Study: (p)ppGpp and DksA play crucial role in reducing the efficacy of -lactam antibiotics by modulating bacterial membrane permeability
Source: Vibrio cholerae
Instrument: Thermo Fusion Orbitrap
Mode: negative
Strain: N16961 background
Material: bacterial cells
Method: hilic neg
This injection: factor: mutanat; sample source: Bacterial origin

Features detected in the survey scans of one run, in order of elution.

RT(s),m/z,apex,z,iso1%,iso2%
460,224.934,5.3e3,-,-,-
460,296.083,5.1e3,-,-,-
460,120.949,4.9e3,-,-,-
462,320.914,1.4e4,-,-,-
462,400.925,1.2e4,-,-,-
462,132.868,1.1e4,-,-,-
462,622.916,1.0e4,-,-,-
462,141.001,7.6e3,-,-,-
462,458.884,7.2e3,-,-,-
462,540.830,6.3e3,-,-,-
462,646.877,6.0e3,-,-,-
462,540.970,5.9e3,-,-,-
462,502.891,5.7e3,-,-,-
462,164.021,5.0e3,-,-,-
462,296.927,5.0e3,-,-,-
462,664.901,4.9e3,-,-,-
462,338.937,4.4e3,-,-,-
464,442.936,1.7e4,-,-,-
464,118.952,1.3e4,-,-,-
464,119.947,1.2e4,-,-,-
464,338.943,6.9e3,-,-,-
464,580.905,6.7e3,-,-,-
464,540.887,5.0e3,-,-,-
464,183.103,4.5e3,-,-,-
466,360.932,2.6e4,-,-,-
466,78.959,1.5e4,-,-,-
466,154.062,1.2e4,-,-,-
466,434.922,9.6e3,-,-,-
466,598.871,8.3e3,-,-,-
466,384.894,7.0e3,-,-,-
466,322.911,6.4e3,-,-,-
466,362.931,5.8e3,-,-,-
466,564.874,5.4e3,-,-,-
466,394.904,5.0e3,-,-,-
466,638.864,4.5e3,-,-,-
468,500.894,1.3e4,-,-,-
468,73.029,9.5e3,-,-,-
468,240.908,8.6e3,-,-,-
468,128.959,6.2e3,-,-,-
468,184.986,5.2e3,-,-,-
468,296.870,4.8e3,-,-,-
469,374.245,3.8e4,-,-,-
469,116.072,1.7e4,-,-,-
469,516.868,1.0e4,-,-,-
469,498.902,9.2e3,-,-,-
469,376.880,9.0e3,-,-,-
469,346.056,8.6e3,-,-,-
469,400.867,6.5e3,-,-,-
469,119.025,6.1e3,-,-,-
469,532.899,5.7e3,-,-,-
469,278.903,5.6e3,-,-,-
469,478.912,5.2e3,-,-,-
469,314.898,5.1e3,-,-,-
469,654.838,5.1e3,-,-,-
469,76.959,5.0e3,-,-,-
469,85.029,4.8e3,-,-,-
469,146.966,4.7e3,-,-,-
469,680.875,4.7e3,-,-,-
471,94.925,2.6e4,-,-,-
471,338.989,1.0e4,-,-,-
471,312.901,7.6e3,-,-,-
471,638.890,7.4e3,-,-,-
471,556.861,6.7e3,-,-,-
471,474.857,6.6e3,-,-,-
471,696.849,5.7e3,-,-,-
471,426.023,5.3e3,-,-,-
471,556.803,4.6e3,-,-,-
473,134.895,3.1e4,-,-,-
473,238.911,2.3e4,-,-,-
473,418.891,1.3e4,-,-,-
473,178.073,9.5e3,-,-,-
473,338.885,9.2e3,-,-,-
473,380.935,5.7e3,-,-,-
473,638.807,5.5e3,-,-,-
473,616.843,4.8e3,-,-,-
475,157.994,5.7e4,-,-,-
475,92.928,4.1e4,-,-,-
475,236.919,2.3e4,-,-,-
475,458.909,1.3e4,-,-,-
475,136.892,1.1e4,-,-,-
475,180.840,8.6e3,-,-,-
475,180.088,7.3e3,-,-,-
475,214.866,6.4e3,-,-,-
475,257.240,6.3e3,-,-,-
475,394.846,5.9e3,-,-,-
475,196.900,5.8e3,-,-,-
475,596.879,5.6e3,-,-,-
475,96.922,5.0e3,-,-,-
475,494.886,4.9e3,-,-,-
475,167.071,4.6e3,-,-,-
475,410.878,4.5e3,-,-,-
476,278.929,4.2e4,-,-,-
476,254.942,1.1e4,-,-,-
476,294.877,1.1e4,-,-,-
476,302.891,7.5e3,-,-,-
476,134.865,7.1e3,-,-,-
476,213.186,6.3e3,-,-,-
476,576.824,5.4e3,-,-,-
476,535.085,5.2e3,-,-,-
478,540.913,1.4e4,-,-,-
478,416.899,1.1e4,-,-,-
478,417.322,1.0e4,-,-,-
478,71.014,8.2e3,-,-,-
478,154.928,7.9e3,-,-,-
478,242.985,7.4e3,-,-,-
478,614.846,6.9e3,-,-,-
478,420.888,5.7e3,-,-,-
478,572.835,5.1e3,-,-,-
480,352.919,1.5e4,-,-,-
480,450.896,9.5e3,-,-,-
480,392.854,8.7e3,-,-,-
480,394.930,6.3e3,-,-,-
480,372.864,5.9e3,-,-,-
480,494.821,5.4e3,-,-,-
480,552.845,5.2e3,-,-,-
480,576.889,5.2e3,-,-,-
480,574.828,5.0e3,-,-,-
482,336.888,1.9e4,-,-,-
482,294.961,1.8e4,-,-,-
482,280.927,9.0e3,-,-,-
482,259.023,8.7e3,-,-,-
482,378.228,7.5e3,-,-,-
482,426.852,6.2e3,-,-,-
482,396.909,6.0e3,-,-,-
482,518.866,5.9e3,-,-,-
482,678.825,4.8e3,-,-,-
482,135.050,4.4e3,-,-,-
483,434.865,1.2e4,-,-,-
483,220.887,7.7e3,-,-,-
483,205.160,7.6e3,-,-,-
483,436.862,7.5e3,-,-,-
483,269.249,7.1e3,-,-,-
483,144.066,5.2e3,-,-,-
483,230.898,4.7e3,-,-,-
485,354.917,7.3e3,-,-,-
485,265.148,6.9e3,-,-,-
485,390.295,6.4e3,-,-,-
485,127.076,5.7e3,-,-,-
485,171.006,4.4e3,-,-,-
487,161.045,1.1e4,-,-,-
487,232.976,1.0e4,-,-,-
487,312.843,7.6e3,-,-,-
487,508.798,7.2e3,-,-,-
487,606.776,5.6e3,-,-,-
487,492.824,5.4e3,-,-,-
487,376.823,5.4e3,-,-,-
487,498.845,5.2e3,-,-,-
487,580.848,4.8e3,-,-,-
489,191.020,1.0e4,-,-,-
491,98.967,5.3e4,-,-,-
491,130.087,2.0e4,-,-,-
491,532.842,1.1e4,-,-,-
491,387.276,8.7e3,-,-,-
491,135.895,5.7e3,-,-,-
491,410.820,5.6e3,-,-,-
491,220.793,5.0e3,-,-,-
491,274.887,5.0e3,-,-,-
491,470.842,4.7e3,-,-,-
491,214.949,4.5e3,-,-,-
492,234.976,1.2e4,-,-,-
492,279.233,7.5e3,-,-,-
492,368.810,5.8e3,-,-,-
492,412.818,5.1e3,-,-,-
492,141.092,4.6e3,-,-,-
494,143.071,3.1e4,1,9,-
494,334.896,1.6e4,-,-,-
494,314.841,6.7e3,-,-,-
494,474.800,5.7e3,-,-,-
494,129.019,5.6e3,-,-,-
494,143.978,5.4e3,-,-,-
494,476.881,4.6e3,-,-,-
494,157.051,4.6e3,-,-,-
494,139.051,4.4e3,-,-,-
496,101.061,2.8e4,-,-,-
496,328.875,8.0e3,-,-,-
496,412.883,6.7e3,-,-,-
496,143.915,6.5e3,-,-,-
496,534.840,5.9e3,-,-,-
496,654.781,5.9e3,-,-,-
496,184.986,5.6e3,-,-,-
496,100.004,5.0e3,-,-,-
496,426.023,4.9e3,-,-,-
498,101.024,3.4e4,-,-,-
498,159.114,1.0e4,-,-,-
498,212.874,9.7e3,-,-,-
498,556.887,8.7e3,-,-,-
498,572.777,5.0e3,-,-,-
499,314.906,7.4e3,-,-,-
499,346.846,7.4e3,-,-,-
499,590.802,6.1e3,-,-,-
499,490.858,5.0e3,-,-,-
501,378.886,8.3e3,-,-,-
501,630.819,6.0e3,-,-,-
501,388.838,5.8e3,-,-,-
501,264.914,5.4e3,-,-,-
501,248.869,5.3e3,-,-,-
501,330.872,5.0e3,-,-,-
501,428.849,4.9e3,-,-,-
503,134.895,3.1e4,-,-,-
503,254.885,3.0e4,-,-,-
